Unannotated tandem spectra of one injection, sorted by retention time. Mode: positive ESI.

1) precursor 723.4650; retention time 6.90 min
184.071 6
229.160 3
541.304 5
721.475 6
723.464 100

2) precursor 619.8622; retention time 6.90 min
105.069 100
177.107 11
225.127 14
251.142 15
380.317 16
507.278 16
540.003 22
545.217 12
558.008 12
619.859 61

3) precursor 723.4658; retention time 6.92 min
184.073 6
438.334 4
721.253 5
723.465 100

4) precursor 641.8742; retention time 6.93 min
105.069 9
133.085 26
177.111 13
221.137 5
415.256 6
441.275 6
459.280 100
460.282 30
461.290 5
641.870 5

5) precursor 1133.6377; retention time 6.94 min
105.069 12
133.084 12
251.144 18
252.143 6
329.190 12
330.196 7
1128.683 9
1129.685 23
1130.701 7
1133.635 100

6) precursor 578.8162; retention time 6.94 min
105.070 100
106.074 12
214.121 9
253.156 7
567.330 6
575.846 9
576.331 10
576.398 6
576.857 8
578.816 14

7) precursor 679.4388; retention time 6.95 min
184.075 8
237.097 5
380.314 8
679.437 100

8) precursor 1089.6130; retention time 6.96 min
105.070 7
133.087 11
177.111 6
251.143 10
329.190 7
373.212 4
1084.657 7
1085.659 14
1086.661 11
1089.611 100

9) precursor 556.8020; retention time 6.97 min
105.070 100
106.073 19
121.062 10
225.127 10
251.144 11
271.149 7
551.307 7
553.823 10
554.320 10
556.802 38

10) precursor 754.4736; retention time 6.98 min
183.174 9
247.241 10
275.237 10
302.163 37
576.388 12
594.398 43
595.406 13
751.518 100
752.521 43
754.471 46

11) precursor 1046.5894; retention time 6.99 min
105.070 8
133.086 3
251.145 5
271.154 3
329.187 5
330.193 5
1041.634 8
1042.639 14
1043.638 5
1046.590 100

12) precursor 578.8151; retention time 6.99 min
103.058 12
105.070 100
166.086 11
225.130 10
575.418 18
575.835 24
576.332 22
576.412 24
576.839 17
578.815 69

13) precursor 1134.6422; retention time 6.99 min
105.069 9
131.081 8
133.085 10
225.136 10
329.192 12
1129.691 11
1130.688 18
1131.706 9
1132.673 6
1134.639 100

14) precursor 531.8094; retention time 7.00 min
105.069 100
125.034 10
144.077 5
147.079 7
172.096 7
177.110 19
287.143 7
329.193 8
331.171 6
531.804 23

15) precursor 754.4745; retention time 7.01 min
149.133 5
165.165 9
247.246 7
275.238 6
302.159 24
594.403 47
595.403 13
751.519 89
752.521 100
754.474 23

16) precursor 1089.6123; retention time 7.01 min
105.070 18
133.086 12
177.111 5
251.144 6
329.191 10
330.193 6
1084.652 6
1085.661 12
1086.658 6
1089.613 100

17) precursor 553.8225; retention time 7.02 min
105.070 100
106.074 9
177.114 7
271.150 7
327.203 6
371.227 25
372.235 8
375.200 6
551.289 8
553.823 26

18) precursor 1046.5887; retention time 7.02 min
105.071 17
133.084 4
209.134 4
225.125 6
373.220 5
1041.625 12
1042.647 17
1043.640 10
1046.588 100

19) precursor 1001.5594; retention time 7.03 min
105.070 8
133.085 5
225.128 3
251.141 6
329.189 4
996.599 5
997.606 13
998.608 6
999.607 5
1001.560 100

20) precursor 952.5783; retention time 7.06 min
105.070 65
133.086 57
177.112 13
225.129 31
251.142 39
253.160 11
329.190 37
330.193 14
373.218 13
952.578 100

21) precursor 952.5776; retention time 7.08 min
105.069 42
131.085 7
133.086 23
177.112 12
225.126 15
251.143 22
269.155 9
329.190 26
330.192 12
952.578 100

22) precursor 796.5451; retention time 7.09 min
314.276 29
380.327 31
381.166 31
539.287 27
540.289 27
634.392 29
792.618 28
794.463 43
794.553 24
796.545 100

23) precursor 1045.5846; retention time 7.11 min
226.133 10
236.154 10
251.143 12
329.188 14
330.192 9
1040.614 8
1041.637 14
1042.644 16
1043.633 8
1045.585 100

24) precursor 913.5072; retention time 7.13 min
105.069 12
133.085 5
184.075 5
226.131 7
329.203 4
892.526 4
909.555 20
910.563 9
911.521 7
913.510 100

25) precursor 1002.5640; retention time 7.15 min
105.068 25
147.109 8
253.161 10
329.188 9
997.604 9
998.608 11
999.569 10
999.638 9
1002.563 100

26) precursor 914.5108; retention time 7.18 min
105.068 6
184.072 5
199.096 6
251.143 5
258.136 6
262.096 4
287.150 6
375.190 6
910.562 10
914.512 100

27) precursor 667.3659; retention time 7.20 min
311.143 3
425.215 2
589.422 2
607.352 3
608.345 1
663.468 6
664.465 12
665.392 2
665.462 3
667.366 100

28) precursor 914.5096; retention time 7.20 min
133.087 12
184.072 14
199.095 6
287.140 6
330.195 7
463.254 5
910.554 12
911.495 17
912.513 12
914.508 100

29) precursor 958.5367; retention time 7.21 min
105.069 20
224.149 8
507.271 12
954.582 16
955.535 15
956.521 8
958.535 100

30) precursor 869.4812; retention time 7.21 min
105.068 7
184.073 7
199.097 10
225.130 5
252.148 5
271.152 8
865.535 14
866.527 6
867.469 26
869.479 100

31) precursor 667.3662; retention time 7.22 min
122.101 4
183.120 4
184.069 3
493.273 7
607.344 4
663.464 11
664.467 17
665.410 3
665.461 11
667.367 100

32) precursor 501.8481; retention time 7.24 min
133.086 33
177.113 26
210.115 19
254.142 19
373.212 18
384.235 20
392.751 39
395.225 100
395.730 37
501.852 18

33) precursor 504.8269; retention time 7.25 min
133.087 24
166.091 30
188.102 32
210.114 26
236.148 35
395.226 96
395.723 100
396.230 36
396.727 29
504.826 97

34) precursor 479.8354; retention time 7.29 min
133.086 20
166.088 14
177.112 22
188.102 18
232.127 12
283.174 13
362.223 39
373.213 100
373.714 44
374.216 13

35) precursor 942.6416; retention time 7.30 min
133.086 4
938.685 6
939.681 8
940.635 4
942.643 100

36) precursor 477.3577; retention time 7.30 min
133.086 34
177.114 23
232.129 15
276.154 19
362.220 39
362.721 16
370.734 25
373.211 100
373.714 27
374.212 19

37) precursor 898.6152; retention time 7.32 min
46.005 3
133.087 4
177.119 4
184.076 5
894.657 10
895.667 7
898.616 100

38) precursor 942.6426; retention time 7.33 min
337.108 18
938.688 18
942.647 100

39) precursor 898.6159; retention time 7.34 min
133.087 5
894.667 11
895.657 7
898.615 100

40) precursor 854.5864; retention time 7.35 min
133.087 3
184.073 6
373.231 2
636.403 3
850.255 2
850.634 6
851.642 6
854.588 100

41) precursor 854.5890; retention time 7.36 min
133.085 4
184.073 6
637.384 2
850.629 9
850.741 2
851.641 6
852.384 2
852.450 2
854.588 100

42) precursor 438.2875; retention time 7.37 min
129.063 13
166.090 12
177.112 20
188.102 12
291.268 12
329.186 54
329.688 26
330.184 12
421.351 27
438.286 100

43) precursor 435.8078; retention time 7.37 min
133.086 25
144.075 13
166.090 14
177.110 12
210.117 15
221.139 14
291.267 17
318.196 15
329.187 100
329.689 35

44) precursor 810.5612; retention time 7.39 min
184.076 4
313.276 3
380.317 3
463.262 3
549.484 3
806.605 4
807.623 6
808.472 3
808.568 3
810.561 100

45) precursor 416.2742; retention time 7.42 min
124.079 7
133.086 13
177.115 13
210.116 11
221.137 7
263.142 9
307.173 16
318.201 13
393.208 7
416.273 100

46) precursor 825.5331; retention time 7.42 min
184.073 14
380.315 10
823.436 5
823.596 5
825.535 100

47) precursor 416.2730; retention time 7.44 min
166.090 10
177.112 14
307.175 21
307.674 11
308.179 12
413.281 5
416.273 100

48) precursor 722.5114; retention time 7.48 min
198.037 3
355.279 2
505.312 2
718.571 4
719.570 2
722.510 100

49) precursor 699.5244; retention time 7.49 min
133.086 23
134.092 8
177.112 19
221.138 12
265.168 10
309.183 8
459.275 8
503.306 100
504.309 16
505.314 8

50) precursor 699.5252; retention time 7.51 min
133.086 33
177.113 26
221.136 8
265.163 7
283.173 5
309.190 11
459.275 6
503.305 100
504.308 35
505.311 8

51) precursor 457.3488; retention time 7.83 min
454.860 6
457.348 100

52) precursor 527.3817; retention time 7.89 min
109.045 7
148.073 9
178.070 4
262.123 6
495.352 4
497.371 10
498.375 7
527.382 100

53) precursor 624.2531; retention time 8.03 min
477.226 55
478.232 23
491.209 79
492.214 33
492.247 21
536.241 77
537.242 19
563.228 18
622.028 97
624.252 100

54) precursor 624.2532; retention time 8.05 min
477.227 47
478.233 19
491.206 98
492.208 21
492.248 21
519.238 18
536.241 96
537.244 37
622.029 90
624.253 100

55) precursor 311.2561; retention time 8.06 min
196.100 7
215.088 9
229.089 11
236.101 9
251.117 100
252.113 8
267.128 7
273.108 7
279.232 15
289.122 8

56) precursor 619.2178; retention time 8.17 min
472.223 55
473.230 30
474.242 74
489.226 32
490.239 23
499.207 35
500.221 34
534.223 86
562.218 22
619.215 100

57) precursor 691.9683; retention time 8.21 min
124.078 28
133.086 64
144.076 60
155.096 22
177.111 98
184.073 40
199.125 25
689.496 41
689.987 53
691.973 100

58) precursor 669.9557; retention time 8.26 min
133.087 39
134.090 14
177.116 23
221.137 24
265.163 14
658.961 26
661.952 26
667.474 37
667.981 47
669.957 100

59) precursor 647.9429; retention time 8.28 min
133.085 43
144.075 21
177.113 23
221.139 12
377.217 13
639.428 12
639.926 13
645.463 30
645.963 23
647.942 100

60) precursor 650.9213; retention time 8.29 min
133.086 10
177.110 14
333.192 12
377.215 14
639.436 15
639.930 12
647.944 50
648.446 49
648.943 31
650.923 100

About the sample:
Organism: Cyanobacteria
MS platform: maXis
Title: Cyanobacteria Plate 32 33 34
MassIVE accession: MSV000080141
